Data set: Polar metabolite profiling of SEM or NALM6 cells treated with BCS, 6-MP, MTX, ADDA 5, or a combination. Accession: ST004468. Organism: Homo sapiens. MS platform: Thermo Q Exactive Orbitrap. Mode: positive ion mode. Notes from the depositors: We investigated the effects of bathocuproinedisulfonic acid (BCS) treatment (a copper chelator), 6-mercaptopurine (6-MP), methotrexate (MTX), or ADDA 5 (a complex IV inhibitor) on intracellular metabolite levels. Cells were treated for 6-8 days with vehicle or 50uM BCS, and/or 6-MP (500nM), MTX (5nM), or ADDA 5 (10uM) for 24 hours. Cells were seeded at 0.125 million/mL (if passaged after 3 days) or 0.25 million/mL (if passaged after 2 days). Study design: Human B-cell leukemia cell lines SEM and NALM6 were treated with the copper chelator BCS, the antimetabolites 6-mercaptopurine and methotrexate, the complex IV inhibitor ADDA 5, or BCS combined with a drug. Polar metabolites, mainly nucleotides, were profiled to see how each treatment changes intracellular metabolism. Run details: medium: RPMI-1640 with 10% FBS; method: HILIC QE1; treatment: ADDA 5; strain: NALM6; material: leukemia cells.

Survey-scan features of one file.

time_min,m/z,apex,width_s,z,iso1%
2.28,296.087,7.3e5,10,-,-
2.28,255.060,6.1e5,11,-,-
2.28,314.097,3.8e5,6,-,-
2.28,328.076,3.6e5,10,-,-
2.30,280.092,5.5e5,13,-,-
2.30,295.053,5.0e5,6,-,-
2.30,282.108,2.7e5,16,-,-
2.30,361.050,1.9e5,11,-,-
2.30,183.101,1.5e5,10,-,-
2.33,248.102,5.2e5,13,-,-
2.33,283.029,5.0e5,16,-,-
2.33,309.107,2.8e5,18,-,-
2.33,312.082,2.7e5,11,-,-
2.36,240.063,7.4e5,16,-,-
2.36,347.084,4.8e5,13,-,-
2.36,147.055,4.2e5,11,-,-
2.36,211.045,3.5e5,16,-,-
2.36,364.059,2.9e5,18,-,-
2.36,194.081,2.3e5,21,-,-
2.36,264.097,1.6e5,16,-,-
2.38,337.067,5.6e5,14,-,-
2.38,404.075,5.6e5,13,-,-
2.38,554.106,5.5e5,24,-,-
2.38,120.068,5.3e5,16,-,-
2.38,376.004,5.3e5,8,-,-
2.38,535.021,5.0e5,10,-,-
2.38,404.279,4.8e5,18,-,-
2.38,351.081,4.6e5,16,-,-
2.38,172.133,4.4e5,14,-,-
2.38,818.636,3.6e5,29,-,-
2.38,450.095,3.4e5,26,-,-
2.38,382.237,3.1e5,18,-,-
2.38,330.336,3.0e5,32,-,-
2.38,261.086,2.9e5,13,-,-
2.38,147.091,2.9e5,72,-,-
2.38,820.618,2.8e5,26,-,-
2.38,771.569,2.6e5,13,-,-
2.38,389.060,2.6e5,16,-,-
2.38,315.010,2.3e5,10,-,-
2.38,253.081,2.3e5,10,-,-
2.38,254.084,2.2e5,10,-,-
2.38,815.632,2.2e5,21,-,-
2.38,822.633,2.1e5,11,-,-
2.38,276.195,2.0e5,10,-,-
2.38,284.206,2.0e5,16,-,-
2.38,432.039,2.0e5,16,-,-
2.38,773.623,1.8e5,35,-,-
2.38,102.066,1.8e5,16,-,-
2.38,167.154,1.7e5,21,-,-
2.38,234.148,1.7e5,10,-,-
2.38,776.554,1.6e5,16,-,-
2.38,116.070,1.5e5,14,-,-
2.41,163.097,3.9e5,10,-,-
2.41,202.108,1.9e5,21,-,-
2.41,142.061,1.6e5,37,-,-
2.41,154.049,1.3e5,19,-,-
2.44,196.096,6.3e5,13,-,-
2.44,295.092,3.8e5,32,-,-
2.44,174.148,3.3e5,19,-,-
2.44,164.081,2.8e5,19,-,-
2.44,220.071,2.3e5,11,-,-
2.44,478.090,2.2e5,21,-,-
2.44,156.138,2.1e5,21,-,-
2.44,278.113,1.8e5,24,-,-
2.44,101.034,1.7e5,8,-,-
2.44,133.086,1.6e5,11,-,-
2.46,212.149,3.8e5,14,-,-
2.46,73.076,3.7e5,29,-,-
2.46,208.015,2.7e5,18,-,-
2.46,311.087,2.5e5,16,-,-
2.46,664.456,2.2e5,46,-,-
2.46,136.075,2.1e5,10,-,-
2.46,274.273,2.1e5,19,-,-
2.46,144.076,2.0e5,37,-,-
2.46,233.091,1.8e5,13,-,-
2.46,251.121,1.7e5,13,-,-
2.46,200.164,1.7e5,51,-,-
2.52,249.086,4.5e5,19,-,-
2.52,124.096,2.4e5,10,-,-
2.52,413.126,2.3e5,8,-,-
2.52,150.127,1.8e5,27,-,-
2.54,184.084,2.6e5,10,-,-
2.54,187.071,2.3e5,10,-,-
2.57,167.090,6.6e5,18,-,-
2.57,240.180,3.3e5,13,-,-
2.57,659.073,1.9e5,37,-,-
2.57,354.227,1.9e5,61,-,-
2.57,181.060,1.5e5,10,-,-
2.60,340.144,6.3e5,8,-,-
2.60,139.086,5.7e5,14,-,-
2.60,221.091,5.0e5,14,-,-
2.60,208.108,4.8e5,16,-,-
2.60,170.117,4.6e5,32,-,-
2.60,135.055,4.5e5,14,-,-
2.60,224.102,4.1e5,11,-,-
2.60,206.092,3.7e5,10,-,-
2.60,210.069,3.7e5,11,-,-
2.60,324.064,3.7e5,35,-,-
2.60,214.107,3.3e5,13,-,-
2.60,169.060,3.2e5,11,-,-
2.60,199.071,2.5e5,10,-,-
2.60,138.078,2.5e5,11,-,-
2.60,108.068,2.2e5,8,-,-
2.60,522.251,2.2e5,46,-,-
2.60,227.175,1.9e5,18,-,-
2.60,103.086,1.7e5,32,-,-
2.60,312.125,1.7e5,58,-,-
2.60,226.082,1.6e5,21,-,-
2.62,721.505,5.9e5,16,1,45
2.62,266.113,5.9e5,19,-,-
2.62,312.114,5.6e5,45,-,-
2.62,444.379,5.3e5,19,-,-
2.62,518.256,5.3e5,30,1,37
2.62,310.110,5.2e5,61,-,-
2.62,475.073,4.8e5,14,-,-
2.62,160.075,4.5e5,8,-,-
2.62,328.109,4.3e5,51,-,-
2.62,193.077,4.2e5,13,-,-
2.62,524.096,4.2e5,26,1,37
2.62,435.218,3.8e5,24,-,-
2.62,294.115,3.7e5,58,-,-
2.62,438.220,3.7e5,38,-,-
2.62,138.055,3.5e5,16,-,-
2.62,502.242,3.4e5,32,-,-
2.62,271.055,3.3e5,16,-,-
2.62,167.022,3.3e5,10,-,-
2.62,109.076,2.8e5,22,-,-
2.62,267.097,2.8e5,43,-,-
2.62,112.075,2.7e5,85,-,-
2.62,107.060,2.6e5,26,-,-
2.62,461.358,2.5e5,37,-,-
2.62,445.176,2.5e5,64,-,-
2.62,410.373,2.4e5,13,-,-
2.62,226.118,2.4e5,11,-,-
2.62,240.097,2.2e5,13,-,-
2.62,135.080,2.2e5,37,-,-
2.62,239.102,2.2e5,59,-,-
2.62,386.162,2.1e5,35,-,-
2.62,236.102,2.0e5,27,-,-
2.62,234.148,2.0e5,80,-,-
2.62,352.059,2.0e5,24,-,-
2.62,858.598,2.0e5,11,-,-
2.62,301.089,2.0e5,37,-,-
2.62,521.990,2.0e5,11,-,-
2.62,325.012,1.9e5,13,-,-
2.62,708.510,1.9e5,21,-,-
2.62,152.070,1.9e5,26,-,-
2.62,120.102,1.7e5,16,-,-
2.62,289.129,1.6e5,14,-,-
2.62,184.180,1.6e5,16,-,-
2.62,159.149,1.6e5,18,-,-
2.62,260.185,1.5e5,11,-,-
2.62,742.572,1.3e5,14,-,-
2.62,156.102,1.3e5,26,-,-
2.65,138.091,7.2e5,16,-,-
2.65,269.076,3.4e5,26,-,-
2.65,158.117,2.9e5,10,-,-
2.65,104.070,2.6e5,40,-,-
2.65,188.128,2.3e5,40,-,-
2.65,132.102,2.2e5,46,-,-
2.65,89.059,2.2e5,10,-,-
2.65,119.060,2.0e5,26,-,-
2.65,412.389,1.7e5,29,-,-
2.65,140.034,1.7e5,18,-,-
2.68,82.052,6.2e5,8,-,-
2.68,124.123,4.5e5,45,-,-
2.68,151.050,3.9e5,19,-,-
2.68,283.078,3.1e5,64,-,-
2.68,164.066,1.6e5,19,-,-
2.68,101.034,1.5e5,19,-,-
2.68,130.049,1.2e5,14,-,-
2.71,168.122,5.1e5,13,-,-
2.71,351.064,2.4e5,14,-,-
2.71,87.091,2.1e5,29,-,-
2.71,127.050,2.1e5,27,-,-
2.71,431.383,1.8e5,27,-,-
2.71,286.097,1.7e5,37,-,-
2.73,283.092,5.7e5,16,-,-
2.73,199.107,4.4e5,26,-,-
2.73,130.086,4.1e5,19,-,-
2.73,229.070,4.0e5,11,-,-
2.73,341.043,3.9e5,21,-,-
2.73,189.113,2.7e5,11,-,-
2.73,86.060,1.6e5,24,-,-
2.73,328.175,1.5e5,14,-,-
2.73,354.336,1.5e5,13,-,-
2.73,182.190,1.4e5,18,-,-
2.73,131.085,1.2e5,18,-,-
2.76,226.070,2.9e5,26,-,-
2.76,100.075,1.2e5,10,-,-
2.79,225.086,7.8e5,18,-,-
2.79,208.154,2.6e5,14,-,-
2.79,87.055,2.0e5,38,-,-
2.79,110.071,1.5e5,56,-,-
2.79,97.076,1.4e5,10,-,-
2.79,126.102,1.1e5,11,-,-
2.81,154.097,2.8e5,18,-,-
2.81,299.086,2.7e5,22,-,-
2.81,182.092,2.5e5,27,-,-
2.81,203.175,1.8e5,18,-,-
2.81,237.086,1.5e5,22,-,-
2.81,288.191,1.3e5,11,-,-
2.81,119.089,1.1e5,8,-,-
2.84,355.062,4.3e5,11,-,-
2.84,188.055,4.0e5,11,-,-
2.84,170.044,4.0e5,14,-,-
2.84,268.128,3.2e5,19,-,-
2.84,307.038,3.1e5,21,-,-
2.84,327.118,2.8e5,27,-,-
2.84,178.097,2.5e5,34,-,-
2.84,276.195,2.5e5,34,-,-
2.84,142.086,2.0e5,22,-,-
2.84,281.113,2.0e5,16,-,-
2.84,206.066,1.9e5,10,-,-
2.84,200.091,1.7e5,21,-,-
2.84,209.091,1.7e5,26,-,-
2.84,194.044,1.6e5,11,-,-
2.84,211.169,1.5e5,37,-,-
2.84,108.068,1.5e5,8,-,-
2.87,445.108,6.7e5,29,-,-
2.87,211.071,5.5e5,19,-,-
2.87,498.878,2.2e5,26,-,-
2.87,210.087,2.0e5,16,-,-
2.87,207.123,1.7e5,11,-,-
2.87,180.065,1.7e5,13,-,-
2.87,418.070,1.4e5,14,-,-
2.87,313.117,1.4e5,11,-,-
2.87,142.097,1.3e5,18,-,-
2.87,298.110,1.3e5,14,-,-
2.89,443.092,3.4e5,22,-,-
2.89,910.847,2.3e5,13,-,-
2.89,190.061,2.2e5,11,-,-
2.89,283.055,2.0e5,22,-,-
2.89,193.060,1.8e5,73,-,-
2.89,411.096,1.7e5,19,-,-
2.89,147.080,1.5e5,27,-,-
2.89,229.081,1.4e5,10,-,-
2.89,157.060,1.3e5,16,-,-
2.89,228.232,1.2e5,14,-,-
2.92,134.081,2.8e5,13,-,-
2.92,220.071,2.8e5,18,-,-
2.92,212.102,2.6e5,29,-,-
2.92,239.138,2.4e5,64,-,-
2.92,164.081,1.9e5,21,-,-
2.92,204.123,1.9e5,30,-,-
2.92,421.334,1.6e5,46,-,-
2.94,167.092,5.2e5,18,-,-
2.94,79.023,4.6e5,6,-,-
2.94,196.119,3.6e5,11,-,-
2.94,234.133,3.3e5,26,-,-
2.94,152.081,2.2e5,22,-,-
2.97,316.041,2.4e5,24,-,-
2.97,200.055,1.7e5,16,-,-
2.97,396.139,1.6e5,19,-,-
2.97,228.097,1.5e5,11,-,-
3.00,297.107,4.9e5,27,-,-
3.00,506.256,4.7e5,42,-,-
3.00,120.047,4.5e5,11,-,-
3.00,80.020,4.4e5,11,-,-
3.00,341.097,4.3e5,60,-,-
3.00,157.035,3.9e5,8,-,-
3.00,79.023,3.6e5,10,-,-
3.00,879.878,3.1e5,14,1,82
3.00,548.228,2.3e5,38,-,-
3.00,419.112,2.1e5,121,-,-
3.00,282.115,2.0e5,43,-,-
3.00,484.253,1.9e5,86,-,-
3.00,268.092,1.8e5,29,-,-
3.00,84.620,1.4e5,13,-,-
3.00,270.115,1.4e5,24,-,-
3.00,212.164,1.2e5,38,-,-
3.03,271.091,6.1e5,27,-,-
3.03,227.102,5.0e5,29,-,-
3.03,396.198,4.1e5,14,-,-
3.03,240.086,3.3e5,21,-,-
3.03,468.902,3.0e5,22,-,-
3.03,240.079,3.0e5,13,-,-
3.03,371.107,2.7e5,26,-,-
3.03,150.055,2.4e5,40,-,-
3.03,381.170,2.4e5,115,-,-
3.03,274.091,1.8e5,6,-,-
3.03,163.050,1.7e5,72,-,-
3.03,228.086,1.7e5,13,-,-
3.03,209.102,1.7e5,19,-,-
3.03,241.150,1.5e5,11,-,-
3.03,446.111,1.5e5,18,-,-
3.03,681.481,1.5e5,18,-,-
3.03,167.154,1.4e5,18,-,-
3.03,354.074,1.3e5,16,-,-
3.03,284.123,1.3e5,10,-,-
3.03,159.149,1.3e5,19,-,-
3.05,141.065,7.2e5,21,-,-
3.05,257.065,6.4e5,11,-,-
3.05,165.065,6.2e5,21,-,-
3.05,420.331,5.5e5,132,-,-
3.05,846.904,5.4e5,14,1,37
3.05,258.073,5.1e5,17,-,-
3.05,246.060,4.2e5,19,-,-
3.05,102.055,4.1e5,13,-,-
3.05,257.112,3.4e5,25,-,-
3.05,216.086,2.8e5,19,-,-
3.05,905.892,2.7e5,19,-,-
3.05,362.157,2.5e5,61,-,-
3.05,194.092,2.4e5,43,-,-
3.05,369.092,2.3e5,17,-,-
3.05,257.094,2.0e5,21,-,-
3.05,196.108,1.8e5,37,-,-
3.05,523.954,1.7e5,29,-,-
3.05,487.004,1.7e5,21,-,-
3.05,166.049,1.7e5,53,-,-
3.05,147.076,1.7e5,14,-,-
3.05,428.950,1.6e5,24,-,-
3.05,188.091,1.6e5,49,-,-
3.05,184.084,1.6e5,11,-,-
3.05,448.232,1.5e5,80,-,-
3.05,255.097,1.5e5,48,-,-
3.05,563.052,1.3e5,10,-,-
3.05,273.107,1.3e5,11,-,-
3.05,359.370,1.2e5,16,-,-
3.05,244.088,1.1e5,21,-,-
3.08,177.065,5.3e5,21,-,-
3.08,269.112,4.8e5,19,-,-
3.08,449.967,3.8e5,21,-,-
3.08,253.081,2.9e5,33,-,-
3.08,216.134,2.7e5,11,-,-
3.08,311.087,2.0e5,21,-,-
3.08,285.107,1.9e5,38,-,-
3.08,521.196,1.8e5,51,-,-
3.08,187.071,1.5e5,22,-,-
3.08,436.043,1.3e5,19,-,-
3.08,415.172,1.2e5,13,-,-
3.10,151.086,6.0e5,45,-,-
3.10,202.180,3.3e5,19,-,-
3.10,303.070,1.6e5,14,-,-
3.13,185.080,6.2e5,6,-,-
3.13,267.083,2.8e5,188,-,-
3.13,257.058,2.5e5,14,-,-
3.13,445.935,2.3e5,11,-,-
3.13,122.079,1.9e5,16,-,-
3.13,244.081,1.7e5,21,-,-
3.13,138.074,1.5e5,13,-,-
3.13,135.055,1.5e5,30,-,-
3.13,197.103,1.1e5,16,-,-
3.13,178.049,9.5e4,8,-,-
3.16,124.094,6.0e5,14,-,-
3.16,163.097,4.2e5,14,-,-
3.16,209.055,2.2e5,57,-,-
3.18,185.103,4.6e5,17,-,-
3.18,446.009,4.5e5,45,-,-
3.18,185.159,4.0e5,8,-,-
3.18,289.065,4.0e5,19,-,-
3.18,119.060,3.9e5,16,-,-
3.18,215.066,3.7e5,38,-,-
3.18,446.003,3.6e5,37,-,-
3.18,167.074,1.5e5,13,-,-
3.18,146.117,1.5e5,13,-,-
3.18,288.070,1.2e5,16,-,-
3.21,211.088,5.6e5,14,-,-
3.21,193.077,4.5e5,11,-,-
3.21,403.118,3.8e5,19,-,-
3.21,154.073,3.4e5,14,-,-
3.21,350.157,2.9e5,120,-,-
3.21,329.097,2.6e5,30,-,-
3.21,215.138,1.7e5,43,-,-
3.21,140.070,1.7e5,35,-,-
3.21,263.069,1.6e5,14,-,-
3.21,108.044,1.2e5,8,-,-
3.21,242.065,1.0e5,13,-,-
3.24,185.024,2.7e5,14,-,-
3.24,124.095,2.5e5,16,-,-
3.24,125.092,2.0e5,14,-,-
3.24,161.082,1.4e5,37,-,-
3.24,182.092,1.3e5,13,-,-
3.26,200.001,4.1e5,25,-,-
3.26,156.011,1.3e5,37,-,-
3.29,126.055,5.4e5,24,-,-
3.29,72.068,5.1e5,10,-,-
3.29,111.066,4.7e5,16,-,-
3.32,455.032,6.9e5,43,-,-
3.32,349.978,2.5e5,41,-,-
3.32,181.990,2.3e5,46,-,-
3.32,272.999,2.0e5,41,-,-
3.32,396.961,1.7e5,41,-,-
3.32,398.977,1.7e5,46,-,-
3.32,126.087,1.4e5,13,-,-
3.32,124.039,1.3e5,37,-,-
3.32,124.102,1.3e5,6,-,-
3.34,227.048,5.7e5,59,-,-
3.34,243.043,2.1e5,44,-,-
3.34,124.076,1.3e5,21,-,-
3.34,440.021,8.7e4,10,-,-
3.37,179.081,6.2e5,43,-,-
3.37,136.087,5.9e5,14,-,-
3.37,184.006,5.5e5,86,-,-
3.37,124.093,5.5e5,16,-,-
3.37,260.112,5.4e5,21,-,-
3.37,115.039,5.3e5,16,-,-
3.37,113.076,3.9e5,10,-,-
3.37,241.064,3.4e5,10,-,-
3.37,139.074,2.9e5,8,-,-
